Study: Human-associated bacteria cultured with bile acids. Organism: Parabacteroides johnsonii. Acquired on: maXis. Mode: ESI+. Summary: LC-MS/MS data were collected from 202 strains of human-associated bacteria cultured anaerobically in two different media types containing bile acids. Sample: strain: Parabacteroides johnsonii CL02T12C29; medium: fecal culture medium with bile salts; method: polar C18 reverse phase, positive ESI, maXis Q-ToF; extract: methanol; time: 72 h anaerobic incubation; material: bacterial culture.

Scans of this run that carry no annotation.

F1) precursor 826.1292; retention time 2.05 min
- [132.004, 0.10]
- [188.071, 0.48]
- [205.098, 0.20]
- [206.103, 0.09]
- [307.127, 0.10]
- [364.069, 0.09]
- [452.181, 0.10]
- [470.569, 0.13]
- [486.989, 0.12]
- [595.070, 0.15]
- [596.422, 0.09]
- [622.028, 1.00]
- [623.034, 0.20]
- [702.217, 0.09]
- [720.347, 0.12]
- [747.003, 0.11]
- [783.884, 0.09]
- [815.797, 0.11]

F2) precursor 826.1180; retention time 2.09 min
- [146.061, 0.02]
- [188.072, 0.29]
- [189.072, 0.06]
- [205.096, 0.13]
- [540.010, 0.03]
- [622.031, 1.00]
- [623.026, 0.13]
- [624.037, 0.03]

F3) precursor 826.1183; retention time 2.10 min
- [146.058, 0.03]
- [188.071, 0.44]
- [189.074, 0.04]
- [205.097, 0.16]
- [206.104, 0.04]
- [622.030, 1.00]
- [623.029, 0.12]

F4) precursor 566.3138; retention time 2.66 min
- [86.095, 0.24]
- [116.072, 0.22]
- [136.076, 0.13]
- [169.135, 1.00]
- [197.128, 0.20]
- [213.087, 0.12]
- [213.126, 0.16]
- [241.080, 0.12]
- [254.146, 0.15]
- [263.161, 0.12]
- [320.121, 0.12]
- [326.215, 0.15]
- [338.133, 0.75]
- [409.212, 0.44]
- [437.202, 0.44]
- [446.283, 0.16]
- [525.311, 0.39]
- [526.314, 0.13]

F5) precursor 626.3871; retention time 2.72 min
- [86.096, 0.07]
- [211.142, 0.06]
- [266.114, 0.12]
- [283.142, 0.05]
- [350.208, 0.05]
- [351.203, 0.13]
- [379.199, 0.06]
- [412.989, 0.05]
- [456.993, 0.04]
- [476.994, 0.07]
- [477.990, 0.05]
- [495.287, 0.05]
- [541.008, 0.19]
- [541.999, 0.04]
- [559.020, 0.06]
- [622.027, 0.08]
- [623.032, 1.00]
- [624.037, 0.37]

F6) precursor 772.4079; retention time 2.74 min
- [176.039, 0.13]
- [213.087, 0.27]
- [229.122, 0.16]
- [272.158, 0.13]
- [286.142, 0.16]
- [298.131, 0.25]
- [316.152, 0.28]
- [329.184, 0.13]
- [344.183, 1.00]
- [345.186, 0.78]
- [383.227, 0.17]
- [401.230, 0.23]
- [402.237, 0.13]
- [429.225, 0.15]
- [431.158, 0.13]
- [531.934, 0.13]
- [659.674, 0.12]
- [772.403, 0.43]

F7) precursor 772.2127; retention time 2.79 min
- [84.083, 0.10]
- [136.062, 0.08]
- [159.059, 0.07]
- [173.092, 0.08]
- [209.093, 0.05]
- [261.130, 0.14]
- [270.146, 0.18]
- [316.165, 0.05]
- [339.164, 0.09]
- [345.183, 1.00]
- [346.187, 0.12]
- [347.187, 0.07]
- [348.069, 0.22]
- [428.033, 0.09]
- [472.941, 0.05]
- [483.527, 0.06]
- [622.326, 0.05]
- [659.270, 0.06]

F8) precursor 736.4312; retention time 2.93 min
- [129.102, 0.13]
- [143.123, 0.14]
- [213.123, 1.00]
- [304.169, 0.17]
- [323.162, 0.12]
- [410.010, 0.16]
- [422.734, 0.16]
- [488.206, 0.18]
- [525.771, 0.13]
- [555.605, 0.12]
- [571.191, 0.14]
- [579.342, 0.15]
- [622.021, 0.19]
- [638.350, 0.16]
- [656.331, 0.20]
- [673.941, 0.20]
- [681.808, 0.14]
- [720.054, 0.13]

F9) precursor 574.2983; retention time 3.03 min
- [110.074, 0.16]
- [116.069, 0.87]
- [169.099, 0.11]
- [187.108, 1.00]
- [188.108, 0.21]
- [197.135, 0.16]
- [215.103, 0.26]
- [304.094, 0.11]
- [342.176, 0.12]
- [344.139, 0.15]
- [367.192, 0.12]
- [376.221, 0.19]
- [387.713, 0.13]
- [405.006, 0.12]
- [459.178, 0.12]
- [473.276, 0.29]
- [474.281, 0.16]
- [477.227, 0.21]

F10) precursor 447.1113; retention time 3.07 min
- [116.073, 0.16]
- [132.998, 0.11]
- [138.090, 0.11]
- [152.011, 0.14]
- [175.010, 0.33]
- [193.017, 0.49]
- [206.038, 0.12]
- [211.028, 0.70]
- [225.113, 0.14]
- [229.038, 1.00]
- [230.041, 0.14]
- [247.047, 0.16]
- [311.056, 0.20]
- [329.071, 0.86]
- [330.076, 0.18]
- [355.094, 0.11]
- [356.149, 0.14]
- [361.900, 0.12]

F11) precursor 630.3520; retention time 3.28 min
- [110.070, 0.09]
- [132.103, 0.07]
- [183.142, 0.07]
- [187.106, 0.41]
- [215.104, 0.13]
- [229.154, 1.00]
- [230.162, 0.30]
- [251.149, 0.19]
- [283.062, 0.07]
- [364.231, 0.10]
- [417.049, 0.08]
- [425.856, 0.08]
- [449.070, 0.08]
- [463.264, 0.09]
- [554.257, 0.12]
- [564.818, 0.10]
- [571.269, 0.14]
- [590.784, 0.08]

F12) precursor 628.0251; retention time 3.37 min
- [116.069, 0.18]
- [125.077, 0.15]
- [187.107, 0.49]
- [229.155, 1.00]
- [269.159, 0.14]
- [329.229, 0.12]
- [400.051, 0.14]
- [456.971, 0.12]
- [490.220, 0.16]
- [499.254, 0.12]
- [520.888, 0.14]
- [537.855, 0.13]
- [541.234, 0.13]
- [550.936, 0.13]
- [583.784, 0.19]
- [585.172, 0.12]
- [624.057, 0.13]
- [625.038, 0.57]
